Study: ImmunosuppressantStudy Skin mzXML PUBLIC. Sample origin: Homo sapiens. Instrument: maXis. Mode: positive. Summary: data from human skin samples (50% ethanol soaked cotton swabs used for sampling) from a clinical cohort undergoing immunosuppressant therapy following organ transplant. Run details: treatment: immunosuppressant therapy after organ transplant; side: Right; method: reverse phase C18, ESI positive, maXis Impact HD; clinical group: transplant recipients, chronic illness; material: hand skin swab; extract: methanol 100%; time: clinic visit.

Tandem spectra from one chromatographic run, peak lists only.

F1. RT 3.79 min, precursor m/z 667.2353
667.2343	100
440.1450	36
295.0960	17
291.0977	13
221.0867	12
298.1648	11
339.1710	10
249.0798	10
308.0980	10
309.1102	9

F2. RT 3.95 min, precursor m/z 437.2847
437.2878	100
435.2693	28
419.2820	23
435.2403	17
211.0759	11
193.0456	10
307.1899	10
233.1534	9
420.2426	9
107.0839	9

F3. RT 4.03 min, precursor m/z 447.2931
447.2895	100
227.1277	14
263.1325	11
433.2607	11
335.1825	10
107.0851	10
179.0670	10
151.1148	9
228.1330	9
224.1322	9

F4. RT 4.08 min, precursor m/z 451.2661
451.2661	100
291.1576	27
449.2550	22
251.1303	21
335.1928	15
433.2549	14
449.2190	12
245.1413	11
209.0769	11
211.0742	11

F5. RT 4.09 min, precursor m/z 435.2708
435.2709	100
383.2074	18
433.2505	15
213.1118	15
231.1204	13
417.2603	12
227.1305	12
319.1518	12
125.0988	11
245.1376	11

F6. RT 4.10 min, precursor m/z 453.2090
453.2111	100
451.2697	31
433.2520	13
252.1270	11
283.1147	10
391.2488	10
251.1302	9
135.0826	8
309.1619	7
257.0849	7

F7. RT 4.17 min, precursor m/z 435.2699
435.2693	100
433.2574	22
417.2643	14
377.2212	14
183.1028	10
320.1901	9
433.2144	8
79.0585	7
213.1120	7
381.2538	7

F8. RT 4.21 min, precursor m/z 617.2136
539.9984	100
189.0927	72
184.0752	69
583.2029	66
305.1688	63
393.9786	59
204.0897	56
213.0989	55
252.0710	55
326.0318	55

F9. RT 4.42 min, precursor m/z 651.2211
211.0765	100
291.1037	54
309.1114	47
225.0924	40
307.0973	34
292.1069	32
199.0766	31
263.1072	28
273.0897	26
279.0988	24

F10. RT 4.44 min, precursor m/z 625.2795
622.0284	100
623.0322	35
540.0076	12
477.9884	12
541.0078	6
455.9822	5
558.0226	5
289.9508	4
475.9929	4
413.9803	4

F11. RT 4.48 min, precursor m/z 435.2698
435.2698	100
433.2531	21
245.1368	9
403.2635	6
167.0688	5
293.1723	5
225.1082	5
263.1422	5
355.1735	5
124.0537	5

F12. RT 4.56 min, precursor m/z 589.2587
211.0759	100
295.1332	21
212.0791	12
296.1381	6
237.0917	3
213.0800	2
